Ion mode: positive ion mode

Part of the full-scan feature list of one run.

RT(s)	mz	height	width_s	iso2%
937	664.614	5.0e1	3	-
937	644.559	4.6e1	8	-
937	607.539	3.1e1	5	-
937	542.525	3.0e1	7	-
937	532.455	2.7e1	7	-
938	622.573	6.2e1	22	-
938	548.478	5.9e1	29	-
938	596.569	4.2e1	4	-
938	595.546	3.8e1	14	-
938	657.564	2.0e1	4	-
938	604.527	6.9e1	13	-
938	115.968	2.6e1	9	-
938	686.602	2.3e1	6	-
938	527.492	1.9e1	6	-
938	103.962	1.8e1	6	-
939	662.612	5.0e1	6	-
939	666.629	4.2e1	6	-
939	658.569	3.8e1	6	-
939	633.561	3.7e1	4	-
939	623.588	3.2e1	5	-
939	484.451	2.9e1	3	-
939	569.537	2.6e1	4	-
939	730.658	2.0e1	6	-
939	661.405	1.9e1	4	-
939	1167.544	1.3e1	5	-
939	690.633	3.8e1	6	-
939	647.561	3.4e1	5	-
939	705.626	2.1e1	6	-
939	734.667	1.7e1	4	-
940	632.569	5.7e1	9	-
940	556.525	2.8e1	4	-
940	583.541	2.2e1	5	-
940	499.461	1.5e1	4	-
940	636.596	6.1e1	11	-
940	338.323	6.1e1	10	-
940	624.585	5.7e1	12	-
940	574.491	5.1e1	4	-
940	145.956	3.6e1	11	-
940	470.431	2.0e1	7	-
941	406.305	5.9e1	9	-
941	650.607	5.3e1	6	-
941	630.541	4.8e1	5	-
941	652.616	4.3e1	6	-
941	537.481	3.7e1	10	-
941	186.980	3.7e1	5	-
941	704.631	3.5e1	14	-
941	684.575	2.4e1	4	-
941	507.232	7.2e1	8	-
941	524.476	6.6e1	21	-
941	482.433	3.5e1	7	-
941	486.234	2.9e1	8	-
941	690.649	2.8e1	5	-
941	661.594	2.5e1	10	-
941	486.470	1.2e1	3	-
942	618.541	6.3e1	14	-
942	576.495	5.9e1	4	-
942	646.570	5.9e1	3	-
942	632.557	5.1e1	5	-
942	582.556	4.6e1	8	-
942	676.623	3.9e1	5	-
942	628.533	3.9e1	6	-
942	672.591	3.7e1	6	-
942	498.467	3.5e1	11	-
942	586.496	3.3e1	6	-
942	706.641	2.7e1	4	-
942	533.448	1.5e1	4	-
942	1006.469	1.3e1	7	-
942	831.398	1.3e1	5	-
942	102.095	1.2e1	12	-
942	596.558	5.8e1	8	-
942	563.500	3.5e1	2	-
942	635.578	3.5e1	3	-
942	486.726	2.3e1	4	-
942	689.591	1.9e1	4	-
942	492.431	1.6e1	4	-
942	339.331	1.5e1	5	-
943	529.329	4.6e1	4	-
943	496.452	4.4e1	25	-
943	623.574	3.9e1	16	-
943	546.464	3.6e1	12	-
943	911.456	3.2e1	8	-
943	722.676	2.1e1	8	-
943	500.478	1.8e1	7	-
943	337.253	1.5e1	4	-
943	666.632	3.5e1	3	-
943	487.232	2.6e1	6	-
943	599.483	2.3e1	4	-
943	685.583	2.0e1	7	-
943	912.448	1.9e1	5	-
944	634.583	6.8e1	3	-
944	662.601	5.2e1	4	-
944	572.472	3.2e1	3	-
944	714.629	2.2e1	6	-
944	101.012	2.0e1	5	-
944	507.419	1.6e1	5	-
944	648.579	5.7e1	5	-
944	614.516	3.9e1	9	-
944	673.574	2.8e1	4	-
944	640.619	2.3e1	11	-
945	143.963	7.5e1	3	-
945	365.249	6.3e1	7	-
945	588.504	5.9e1	9	-
945	610.568	5.5e1	11	-
945	624.596	5.2e1	4	-
945	534.463	5.1e1	11	-
945	113.019	4.6e1	12	-
945	581.528	4.5e1	16	-
945	565.504	3.7e1	7	-
945	146.980	3.1e1	15	-
945	568.397	2.5e1	5	-
945	245.871	2.3e1	16	-
945	518.431	2.2e1	8	-
945	511.454	2.2e1	6	-
945	522.461	5.3e1	5	-
945	512.486	4.3e1	8	-
945	520.452	3.3e1	4	-
945	698.593	2.6e1	3	-
945	558.459	2.4e1	6	-
945	165.988	2.0e1	4	-
945	531.220	1.5e1	2	-
946	536.476	6.9e1	4	-
946	554.523	6.6e1	11	-
946	522.454	5.0e1	5	-
946	586.483	3.6e1	6	-
946	575.489	3.0e1	4	-
946	486.228	2.8e1	3	-
946	533.442	2.0e1	2	-
946	486.452	1.6e1	5	-
946	536.484	6.8e1	12	-
946	508.446	5.3e1	8	-
946	243.877	4.9e1	14	-
946	674.609	4.4e1	7	-
946	694.658	2.8e1	5	-
947	576.506	6.8e1	8	-
947	638.597	4.9e1	2	-
947	553.520	4.7e1	7	-
947	510.465	4.6e1	7	-
947	354.173	4.6e1	4	-
947	186.977	4.4e1	5	-
947	633.550	3.9e1	8	-
947	647.573	3.7e1	10	-
947	223.983	3.2e1	11	-
947	498.471	3.0e1	3	-
947	607.384	2.7e1	2	-
947	525.481	2.5e1	4	-
947	671.579	2.1e1	10	-
947	406.300	3.5e1	5	-
947	589.507	3.5e1	10	-
947	607.557	3.3e1	4	-
947	700.616	2.3e1	4	-
948	554.515	6.9e1	4	-
948	396.205	5.6e1	4	-
948	635.564	5.2e1	3	-
948	609.556	4.4e1	13	-
948	642.541	3.8e1	9	-
948	546.463	3.3e1	10	-
948	584.471	3.3e1	3	-
948	413.245	3.3e1	5	-
948	583.555	3.0e1	3	-
948	601.497	2.9e1	6	-
948	603.502	2.8e1	6	-
948	615.508	2.6e1	7	-
948	667.632	2.5e1	5	-
948	708.672	2.2e1	4	-
948	685.581	2.2e1	3	-
948	765.421	2.1e1	5	-
948	676.614	5.0e1	4	-
948	664.619	4.9e1	9	-
948	482.428	3.1e1	6	-
948	103.961	2.1e1	14	-
949	582.542	6.8e1	12	-
949	441.281	5.5e1	3	-
949	652.616	4.9e1	3	-
949	621.561	4.1e1	9	-
949	555.526	3.4e1	10	-
949	542.520	3.0e1	4	-
949	102.131	1.5e1	11	-
949	455.240	1.4e1	8	-
949	618.549	7.4e1	22	-
949	538.491	7.4e1	21	-
949	524.480	5.5e1	5	-
949	661.582	4.3e1	4	-
949	528.496	3.0e1	4	-
949	523.462	2.8e1	8	-
949	532.428	2.7e1	4	-
949	669.585	1.6e1	3	-
950	540.503	6.3e1	5	-
950	663.607	3.3e1	6	-
950	497.451	1.9e1	5	-
950	596.552	5.9e1	6	-
950	644.550	4.2e1	5	-
950	471.218	3.5e1	4	-
950	514.496	2.7e1	4	-
950	101.013	1.8e1	12	-
951	550.486	7.4e1	6	-
951	143.961	6.2e1	8	-
951	548.464	4.7e1	5	-
951	563.488	3.5e1	6	-
951	633.560	3.4e1	5	-
951	927.157	2.2e1	3	-
951	718.660	2.2e1	5	-
951	839.413	1.7e1	4	-
951	102.094	1.4e1	5	-
951	638.594	6.5e1	7	-
951	574.488	5.6e1	11	-
951	672.572	5.2e1	5	-
951	591.520	5.0e1	8	-
951	674.592	4.6e1	5	-
951	572.462	4.2e1	4	-
951	600.501	3.3e1	5	-
951	651.612	3.3e1	4	-
951	732.664	2.3e1	5	-
951	142.992	2.1e1	5	-
951	698.585	2.0e1	5	-
951	504.410	1.6e1	4	-
952	524.473	5.9e1	3	-
952	630.551	5.4e1	4	-
952	485.315	5.3e1	8	-
952	512.478	4.0e1	3	-
952	498.470	2.9e1	4	-
952	186.981	2.8e1	7	-
952	608.561	7.4e1	13	-
952	522.460	5.1e1	4	-
952	595.553	4.2e1	5	-
952	560.473	4.2e1	10	-
952	466.386	1.9e1	7	-
952	101.514	1.5e1	4	-
952	483.445	1.4e1	5	-
952	102.135	1.3e1	3	-
953	616.534	6.7e1	19	-
953	617.522	3.9e1	9	-
953	686.607	3.9e1	4	-
953	611.578	3.4e1	3	-
953	569.542	3.4e1	7	-
953	144.983	6.1e1	20	-
953	553.508	5.1e1	20	-
953	647.572	4.5e1	9	-
953	146.982	3.2e1	6	-
953	482.440	2.7e1	3	-
953	215.116	2.0e1	8	-
953	471.292	1.9e1	4	-
953	556.425	1.5e1	5	-
954	624.585	6.3e1	4	-
954	660.587	6.0e1	35	-
954	658.576	4.5e1	4	-
954	551.497	4.0e1	11	-
954	666.633	3.9e1	5	-
954	673.586	2.6e1	8	-
954	229.140	2.4e1	4	-
954	182.188	1.8e1	6	-
954	715.134	1.5e1	6	-
954	716.642	2.8e1	7	-
954	380.193	2.6e1	5	-
955	634.577	7.1e1	11	-
955	397.271	5.0e1	12	-
955	140.998	4.3e1	8	-
955	637.589	3.8e1	4	-
955	532.436	3.6e1	6	-
955	525.471	3.1e1	11	-
955	697.585	2.8e1	6	-
955	112.518	2.8e1	7	-
955	513.483	2.0e1	6	-
955	492.412	2.0e1	5	-
955	470.443	1.8e1	7	-
955	932.531	1.7e1	5	-
955	634.567	7.3e1	13	-
955	630.543	5.9e1	14	-
955	397.265	5.7e1	5	-
955	690.625	4.4e1	22	-
955	496.444	4.1e1	11	-
955	625.596	3.4e1	5	-
955	573.467	2.7e1	5	-
955	653.614	2.3e1	4	-
955	495.428	1.4e1	3	-
955	531.225	1.2e1	4	-
956	550.493	7.4e1	16	-
956	674.602	5.0e1	9	-
956	143.958	4.7e1	3	-
956	338.322	3.5e1	12	-
956	700.608	3.2e1	6	-
956	629.521	3.1e1	8	-
956	680.649	3.0e1	4	-
956	245.878	1.5e1	5	-
956	101.511	1.5e1	6	-
956	664.609	6.1e1	17	-
956	111.521	5.7e1	4	-
956	615.514	3.0e1	5	-
956	223.982	2.8e1	9	-
956	383.264	2.3e1	5	-
957	623.571	3.9e1	5	-
957	677.616	3.2e1	7	-
957	478.402	2.3e1	4	-
957	744.654	2.1e1	5	-
957	515.323	1.4e1	4	-
957	536.482	6.0e1	4	-
957	588.500	5.4e1	13	-
957	605.529	4.7e1	12	-
957	645.560	3.5e1	16	-
957	549.463	2.8e1	7	-
957	720.676	2.5e1	4	-
957	727.607	1.9e1	3	-
957	273.157	1.9e1	6	-
957	516.431	1.4e1	5	-
957	768.636	1.3e1	5	-
958	546.455	3.5e1	3	-
958	597.554	3.2e1	6	-
958	514.501	2.3e1	4	-
958	143.961	5.2e1	7	-
958	652.616	5.1e1	5	-
958	656.567	4.0e1	2	-
958	684.579	3.6e1	11	-
958	520.444	3.4e1	12	-
958	665.614	3.1e1	4	-
958	587.488	2.7e1	7	-
958	112.521	2.7e1	8	-
958	533.448	2.2e1	10	-
958	621.399	1.8e1	5	-
959	610.568	6.0e1	7	-
959	659.588	3.2e1	6	-
959	129.991	1.6e1	4	-
959	676.630	4.3e1	6	-
959	510.467	4.1e1	7	-
959	565.512	4.1e1	2	-
959	706.668	3.1e1	5	-
959	557.543	1.5e1	5	-
960	540.506	6.9e1	9	-
960	650.597	5.9e1	4	-
960	539.500	4.3e1	12	-
960	522.460	4.2e1	5	-
960	498.463	3.3e1	5	-
960	186.982	3.1e1	5	-
960	643.549	3.0e1	3	-
960	103.963	2.2e1	12	-
960	500.493	1.5e1	3	-
960	646.573	7.2e1	21	-
960	536.474	6.3e1	10	-
960	704.647	3.4e1	6	-
960	553.503	3.3e1	5	-
960	589.505	2.9e1	3	-
960	861.410	1.6e1	3	-
960	245.877	1.4e1	5	-
960	721.682	1.3e1	5	-
960	927.183	1.3e1	5	-
961	538.487	6.6e1	4	-
961	548.465	5.4e1	4	-
961	663.610	4.1e1	7	-
961	586.488	3.7e1	2	-
961	670.569	3.7e1	4	-
961	575.492	3.2e1	3	-
961	284.168	3.0e1	3	-
961	686.597	2.9e1	8	-
961	754.632	2.2e1	4	-
961	482.436	2.2e1	10	-
961	562.480	5.6e1	5	-
961	349.254	5.5e1	3	-
961	642.536	4.7e1	10	-
961	389.248	4.3e1	3	-
961	527.501	2.5e1	8	-
961	621.388	2.3e1	4	-
961	532.441	2.3e1	5	-
961	506.420	2.2e1	4	-
962	676.610	4.8e1	9	-
962	614.505	4.3e1	6	-
962	692.622	3.9e1	4	-
962	601.496	2.4e1	3	-
962	529.391	1.6e1	3	-
962	937.497	5.3e1	23	-
962	494.430	2.5e1	10	-
963	548.469	5.5e1	12	-
963	551.492	4.2e1	4	-
963	200.157	3.9e1	4	-
963	413.239	3.5e1	7	-
963	572.466	2.7e1	6	-
963	545.447	1.3e1	5	-
963	688.614	5.1e1	17	-
963	567.521	4.9e1	3	-
963	563.497	4.0e1	11	-
963	570.530	2.7e1	4	-
963	716.655	2.4e1	8	-
963	521.451	1.9e1	7	-
964	538.496	7.2e1	9	-
964	586.499	3.2e1	7	-
965	540.511	5.2e1	4	-
965	579.522	5.2e1	16	-
965	621.568	4.9e1	4	-
965	591.529	3.5e1	5	-
965	141.985	3.5e1	9	-
965	671.558	2.4e1	3	-
965	683.549	1.9e1	4	-
965	752.643	1.6e1	4	-
965	504.416	1.3e1	13	-
965	593.538	5.5e1	5	-
965	565.503	4.7e1	6	-
965	574.483	3.8e1	8	-
965	613.484	2.7e1	6	-
965	273.160	2.2e1	4	-
965	468.418	1.9e1	5	-
965	639.510	1.7e1	5	-
966	524.476	6.4e1	5	-
966	605.538	4.5e1	6	-
